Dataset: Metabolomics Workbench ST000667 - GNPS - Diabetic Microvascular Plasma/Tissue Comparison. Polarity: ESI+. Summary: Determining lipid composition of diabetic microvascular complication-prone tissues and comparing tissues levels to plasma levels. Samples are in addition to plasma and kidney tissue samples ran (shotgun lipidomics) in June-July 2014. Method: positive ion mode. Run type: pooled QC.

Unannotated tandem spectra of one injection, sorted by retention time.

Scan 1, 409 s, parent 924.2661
[221.084] 15; [223.064] 35; [267.000] 33; [281.050] 86; [297.082] 31;
[299.064] 18; [341.018] 129; [355.069] 428; [359.027] 26; [371.101] 411;
[415.034] 21; [429.087] 349; [445.119] 243; [503.106] 55; [519.138] 51;
[651.143] 20; [889.228] 207; [924.266] 1000

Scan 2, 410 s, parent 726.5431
[292.296] 16; [337.272] 513; [339.289] 30; [388.263] 17; [390.274] 225;
[460.279] 34; [567.515] 16; [585.518] 383; [708.523] 12; [724.204] 11;
[726.539] 1000

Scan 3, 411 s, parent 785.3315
[124.998] 24; [166.066] 22; [184.072] 1000; [185.077] 188; [186.083] 29;
[723.499] 35; [761.583] 131; [766.628] 48

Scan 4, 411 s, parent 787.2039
[86.098] 45; [125.000] 100; [184.073] 1000; [184.962] 45; [185.075] 85;
[524.368] 36; [784.073] 63; [785.062] 29

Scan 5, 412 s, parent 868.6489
[184.073] 113; [810.595] 1000; [868.646] 155

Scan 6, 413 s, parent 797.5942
[184.074] 925; [185.077] 118; [603.528] 31; [625.511] 110; [749.506] 156;
[786.596] 1000; [787.597] 74; [788.600] 69; [789.603] 55; [790.607] 29

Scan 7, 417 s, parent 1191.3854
[184.075] 145; [745.594] 97; [774.601] 284; [775.598] 307; [776.601] 57;
[786.597] 1000; [787.601] 538; [788.622] 94; [794.592] 56; [795.597] 63;
[808.577] 290; [809.573] 267; [810.575] 63; [810.599] 176; [812.595] 66;
[812.656] 56; [836.622] 57; [1191.377] 643

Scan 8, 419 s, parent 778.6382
[184.073] 164; [388.295] 28; [637.552] 405; [718.282] 26; [720.587] 1000;
[743.616] 22

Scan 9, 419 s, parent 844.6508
[184.073] 129; [786.597] 1000; [844.644] 290

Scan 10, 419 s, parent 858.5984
[184.074] 191; [675.523] 162; [675.557] 52; [679.419] 26; [786.583] 126;
[788.609] 21; [798.464] 57; [799.474] 21; [799.526] 84; [799.551] 88;
[799.621] 21; [800.612] 870; [858.592] 1000

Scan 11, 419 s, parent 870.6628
[184.074] 103; [812.612] 1000; [870.665] 143

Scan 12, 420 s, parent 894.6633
[184.073] 128; [812.605] 118; [834.608] 33; [836.611] 1000; [876.684] 43;
[894.658] 237

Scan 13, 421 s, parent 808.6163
[146.983] 38; [184.074] 1000; [185.078] 40; [603.528] 80; [625.515] 366;
[653.537] 65; [749.506] 418; [750.616] 38; [786.598] 931; [787.600] 662

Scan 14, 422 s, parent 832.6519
[184.074] 286; [506.348] 38; [506.365] 45; [507.360] 51; [528.341] 94;
[529.339] 52; [629.549] 59; [630.556] 33; [649.516] 63; [689.950] 53;
[690.452] 55; [773.508] 53; [773.558] 24; [774.597] 1000; [791.494] 32;
[812.615] 370; [813.605] 38; [813.627] 33

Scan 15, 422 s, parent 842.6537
[184.074] 325; [659.534] 93; [739.452] 97; [782.496] 342; [783.528] 342;
[784.596] 249; [786.598] 1000; [812.624] 48; [813.632] 29; [825.461] 40;
[834.603] 79

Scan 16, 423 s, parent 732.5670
[184.074] 1000; [478.324] 51; [552.568] 24; [591.533] 480; [730.241] 71

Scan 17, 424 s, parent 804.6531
[184.073] 162; [746.600] 1000; [804.651] 175

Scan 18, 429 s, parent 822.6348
[184.074] 184; [185.077] 18; [639.525] 11; [763.523] 14; [763.601] 58;
[764.604] 403; [822.632] 1000

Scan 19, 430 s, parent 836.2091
[184.074] 302; [281.052] 61; [341.022] 64; [355.070] 175; [356.070] 99;
[357.069] 118; [371.104] 178; [372.105] 72; [373.100] 144; [429.083] 45;
[430.088] 54; [431.084] 53; [445.123] 89; [446.121] 62; [447.122] 68;
[652.533] 42; [776.528] 59; [836.216] 1000

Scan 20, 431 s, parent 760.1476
[125.000] 35; [184.074] 1000; [741.622] 37

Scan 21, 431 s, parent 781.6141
[598.550] 136; [722.538] 258; [779.077] 6; [781.615] 1000

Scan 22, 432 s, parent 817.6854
[184.074] 329; [465.344] 21; [759.631] 1000

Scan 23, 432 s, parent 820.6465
[184.074] 318; [761.532] 67; [762.596] 1000

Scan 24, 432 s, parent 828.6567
[184.074] 222; [629.548] 31; [768.521] 21; [770.598] 1000; [796.602] 28;
[796.627] 25; [818.600] 21

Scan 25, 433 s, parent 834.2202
[184.072] 220; [267.001] 67; [341.016] 97; [355.069] 289; [371.104] 277;
[429.091] 202; [445.120] 198; [629.561] 68; [650.578] 116; [651.527] 246;
[774.571] 263; [775.521] 308; [776.615] 88; [804.083] 67; [807.621] 112;
[812.610] 434; [813.626] 67; [834.211] 1000

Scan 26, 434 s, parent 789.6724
[86.098] 26; [125.000] 69; [184.074] 1000; [185.077] 411; [524.369] 24;
[525.374] 35; [787.082] 154

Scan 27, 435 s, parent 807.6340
[504.343] 11; [506.359] 10; [605.548] 7; [624.566] 130; [665.447] 8;
[748.554] 234; [789.645] 6; [805.028] 6; [807.630] 1000

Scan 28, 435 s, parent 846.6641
[184.074] 120; [788.612] 1000; [846.656] 199

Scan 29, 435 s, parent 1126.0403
[184.073] 36; [574.514] 1000; [742.529] 21; [788.609] 148; [789.613] 35;
[1126.035] 931

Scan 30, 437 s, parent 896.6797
[184.073] 102; [838.628] 1000; [896.678] 238

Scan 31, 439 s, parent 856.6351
[184.074] 166; [797.622] 19; [798.631] 585; [856.638] 1000

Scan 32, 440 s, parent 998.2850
[221.085] 21; [223.064] 29; [266.999] 29; [281.052] 105; [297.083] 34;
[299.062] 24; [341.018] 106; [355.071] 348; [359.028] 23; [371.102] 430;
[415.036] 27; [429.089] 316; [445.120] 299; [503.107] 169; [519.137] 65;
[947.213] 20; [963.249] 254; [998.283] 1000

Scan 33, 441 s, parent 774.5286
[124.999] 12; [184.073] 374; [185.077] 45; [463.220] 14; [605.546] 8;
[633.517] 37; [650.588] 10; [731.491] 130; [756.651] 9; [774.533] 1000

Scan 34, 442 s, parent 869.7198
[184.073] 171; [811.664] 1000; [869.717] 120

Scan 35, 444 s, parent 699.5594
[59.064] 261; [369.352] 60; [551.490] 98; [579.443] 76; [579.535] 485;
[579.578] 76; [601.510] 962; [639.427] 106; [639.458] 27; [699.562] 1000

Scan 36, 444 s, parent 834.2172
[223.063] 54; [267.000] 46; [281.051] 99; [297.083] 41; [299.061] 31;
[341.017] 135; [355.069] 413; [359.027] 26; [371.101] 478; [429.087] 219;
[445.119] 296; [447.099] 29; [503.105] 27; [519.134] 31; [650.580] 32;
[774.573] 45; [775.580] 18; [834.215] 1000

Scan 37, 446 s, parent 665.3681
[159.082] 40; [215.143] 127; [241.058] 37; [259.072] 40; [271.207] 70;
[297.124] 38; [305.033] 48; [315.125] 27; [315.139] 35; [353.190] 41;
[361.108] 33; [417.154] 77; [485.283] 48; [503.286] 70; [511.195] 176;
[567.263] 1000; [623.325] 683; [665.372] 682

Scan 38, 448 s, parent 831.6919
[184.075] 324; [773.649] 374; [829.015] 9; [831.690] 1000

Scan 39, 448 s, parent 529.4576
[71.091] 15; [149.059] 27; [161.096] 46; [165.050] 18; [165.061] 20;
[179.103] 21; [203.108] 43; [217.158] 17; [219.172] 108; [221.118] 14;
[231.172] 14; [235.168] 162; [259.169] 46; [335.127] 14; [417.342] 53;
[473.409] 51; [487.447] 139; [529.460] 1000

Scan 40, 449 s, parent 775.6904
[125.001] 22; [184.074] 1000; [185.077] 306; [186.078] 111; [634.577] 25;
[757.643] 53; [773.157] 36

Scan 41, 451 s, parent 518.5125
[59.064] 12; [89.063] 116; [133.088] 71; [151.097] 543; [151.134] 13;
[195.041] 11; [265.183] 13; [266.180] 23; [319.290] 75; [333.300] 77;
[501.498] 25; [518.509] 1000

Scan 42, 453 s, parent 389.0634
[116.968] 310; [134.980] 44; [195.037] 1000; [371.054] 176; [389.059] 61

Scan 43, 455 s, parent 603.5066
[59.063] 240; [59.070] 127; [63.012] 22; [145.068] 50; [201.123] 40;
[211.053] 81; [253.194] 22; [257.199] 45; [265.096] 38; [269.194] 107;
[281.130] 117; [303.153] 170; [321.165] 125; [323.175] 50; [485.046] 61;
[603.508] 1000

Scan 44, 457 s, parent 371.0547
[59.063] 60; [116.969] 337; [118.980] 33; [134.977] 30; [152.995] 32;
[195.036] 811; [232.986] 40; [237.084] 32; [268.946] 45; [268.953] 39;
[268.961] 17; [293.000] 27; [294.940] 18; [311.004] 76; [329.007] 248;
[353.036] 20; [353.055] 20; [371.053] 1000

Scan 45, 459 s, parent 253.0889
[59.063] 383; [116.969] 652; [134.978] 36; [152.986] 48; [195.037] 1000;
[253.090] 111

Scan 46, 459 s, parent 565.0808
[195.040] 330; [268.943] 110; [371.054] 1000; [565.080] 133

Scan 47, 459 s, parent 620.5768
[89.065] 29; [301.278] 214; [315.292] 164; [620.577] 1000

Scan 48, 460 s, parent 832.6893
[184.073] 311; [390.366] 37; [612.600] 39; [612.620] 86; [630.604] 90;
[630.626] 29; [729.534] 48; [774.633] 1000; [795.668] 40; [803.114] 201;
[813.679] 119; [813.726] 34; [814.694] 47; [829.959] 30

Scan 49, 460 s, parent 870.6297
[184.075] 29; [687.568] 31; [750.593] 57; [751.573] 123; [751.610] 35;
[809.635] 70; [810.655] 1000; [810.726] 30; [811.555] 132; [812.607] 85;
[812.639] 64; [840.626] 22; [870.630] 958

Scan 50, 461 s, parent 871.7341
[184.074] 173; [813.681] 1000; [871.735] 127

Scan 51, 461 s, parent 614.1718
[73.052] 23; [149.055] 11; [221.088] 52; [222.074] 39; [266.020] 14;
[281.045] 30; [283.048] 148; [285.053] 60; [356.075] 17; [357.059] 206;
[358.066] 83; [359.063] 234; [402.977] 53; [404.972] 35; [493.056] 196;
[578.504] 148; [578.539] 42; [614.178] 1000

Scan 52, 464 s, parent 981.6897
[184.074] 129; [787.666] 1000; [981.683] 247

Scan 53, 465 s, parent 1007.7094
[184.073] 112; [813.681] 1000; [1007.706] 238

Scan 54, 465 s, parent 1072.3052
[221.084] 22; [223.064] 19; [266.999] 24; [281.051] 88; [297.082] 27;
[299.062] 19; [341.018] 85; [355.070] 330; [371.101] 351; [415.036] 21;
[429.088] 238; [445.120] 255; [503.106] 124; [519.136] 53; [577.124] 36;
[1021.232] 23; [1037.265] 259; [1072.300] 1000

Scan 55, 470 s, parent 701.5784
[59.066] 168; [184.076] 33; [184.087] 44; [353.875] 61; [581.551] 39;
[603.517] 60; [641.325] 20; [666.442] 21; [684.415] 42; [701.575] 1000

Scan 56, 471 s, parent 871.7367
[184.074] 166; [813.680] 1000; [871.732] 138

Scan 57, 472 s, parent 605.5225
[59.064] 178; [195.033] 21; [213.161] 37; [215.146] 16; [217.016] 320;
[223.051] 23; [271.205] 79; [279.111] 98; [279.124] 29; [335.181] 94;
[411.046] 232; [411.068] 12; [411.328] 9; [439.379] 14; [475.182] 10;
[541.462] 15; [569.444] 90; [605.519] 1000

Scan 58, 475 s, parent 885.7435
[184.073] 122; [766.599] 31; [825.671] 178; [827.687] 1000; [885.731] 182

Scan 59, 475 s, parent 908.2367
[223.064] 24; [266.999] 24; [281.052] 68; [285.010] 8; [297.082] 29;
[299.061] 18; [341.018] 74; [355.070] 258; [359.029] 14; [371.101] 285;
[415.036] 9; [429.087] 148; [445.119] 202; [447.096] 7; [503.106] 23;
[519.137] 34; [521.116] 16; [908.234] 1000

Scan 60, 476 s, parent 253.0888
[59.063] 370; [88.939] 20; [114.953] 24; [116.969] 695; [134.980] 69;
[152.989] 36; [195.036] 1000; [253.089] 134

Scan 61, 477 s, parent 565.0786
[116.969] 31; [193.123] 27; [195.035] 250; [268.945] 31; [268.962] 21;
[310.997] 51; [329.009] 116; [353.045] 40; [371.054] 1000; [491.405] 45;
[565.080] 111

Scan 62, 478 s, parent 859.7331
[184.073] 189; [801.681] 1000; [859.734] 149

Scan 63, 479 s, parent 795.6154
[59.063] 44; [264.266] 30; [264.278] 35; [601.542] 30; [604.594] 15;
[795.620] 1000

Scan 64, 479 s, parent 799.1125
[184.073] 33; [217.018] 524; [411.048] 1000; [593.591] 44; [605.065] 385;
[739.559] 112; [799.109] 345

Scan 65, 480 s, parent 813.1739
[184.074] 611; [185.074] 68; [217.018] 59; [252.262] 53; [264.266] 171;
[265.270] 62; [632.629] 101; [640.588] 108; [641.608] 170; [753.601] 65;
[764.592] 268; [765.573] 79; [765.604] 162; [794.673] 213; [795.657] 53;
[801.685] 817; [801.727] 134; [802.681] 1000

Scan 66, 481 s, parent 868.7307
[59.063] 36; [184.073] 240; [186.084] 10; [580.539] 27; [674.601] 13;
[685.608] 20; [749.623] 27; [792.674] 42; [792.709] 21; [808.488] 21;
[808.503] 36; [808.692] 121; [810.564] 29; [810.594] 42; [837.657] 22;
[851.633] 44; [868.723] 1000

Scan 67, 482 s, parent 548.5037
[149.059] 40; [151.096] 65; [152.091] 20; [152.099] 34; [163.113] 617;
[205.122] 352; [221.119] 24; [222.126] 33; [223.139] 52; [261.184] 44;
[354.420] 41; [419.345] 22; [430.374] 34; [475.413] 1000; [492.421] 117;
[531.475] 281; [548.498] 350

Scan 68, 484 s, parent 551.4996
[57.073] 11; [59.064] 7; [67.054] 7; [119.084] 10; [133.069] 15;
[163.114] 11; [179.107] 25; [203.138] 9; [239.238] 15; [256.258] 37;
[263.162] 27; [284.295] 15; [431.225] 9; [450.401] 9; [533.452] 25;
[533.527] 10; [534.458] 181; [551.499] 1000

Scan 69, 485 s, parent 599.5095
[59.062] 293; [231.097] 39; [564.509] 296; [599.505] 1000

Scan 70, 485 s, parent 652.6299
[59.061] 183; [337.277] 51; [355.279] 119; [355.320] 51; [379.282] 74;
[381.299] 31; [407.323] 45; [435.342] 74; [463.374] 16; [519.439] 39;
[547.471] 46; [558.545] 17; [575.490] 47; [576.573] 27; [617.539] 125;
[634.613] 62; [635.364] 16; [652.631] 1000

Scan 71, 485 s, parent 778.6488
[184.076] 114; [221.039] 102; [617.517] 101; [638.570] 71; [643.526] 150;
[644.538] 158; [654.626] 48; [716.487] 343; [718.438] 50; [718.466] 67;
[718.491] 50; [718.550] 117; [743.611] 411; [743.661] 51; [761.499] 77;
[761.645] 52; [776.163] 52; [778.643] 1000

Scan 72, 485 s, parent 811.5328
[184.074] 32; [217.018] 376; [262.255] 74; [263.259] 36; [612.620] 27;
[613.613] 70; [617.186] 70; [617.512] 1000; [630.624] 64; [631.615] 120;
[649.633] 20; [792.677] 60; [793.671] 375; [811.539] 503

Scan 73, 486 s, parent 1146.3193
[221.085] 33; [266.999] 34; [281.052] 107; [297.083] 33; [299.061] 28;
[341.018] 106; [355.070] 342; [371.102] 382; [415.037] 28; [429.089] 337;
[445.120] 329; [503.107] 159; [519.139] 86; [577.126] 46; [651.146] 32;
[1095.255] 40; [1111.287] 389; [1146.321] 1000

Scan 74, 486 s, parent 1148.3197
[281.051] 85; [341.018] 76; [355.070] 258; [356.071] 134; [357.068] 122;
[371.102] 279; [372.103] 143; [373.099] 129; [429.088] 223; [430.090] 126;
[431.087] 131; [445.120] 201; [446.121] 116; [447.118] 117; [503.106] 76;
[505.104] 63; [1113.284] 438; [1148.319] 1000
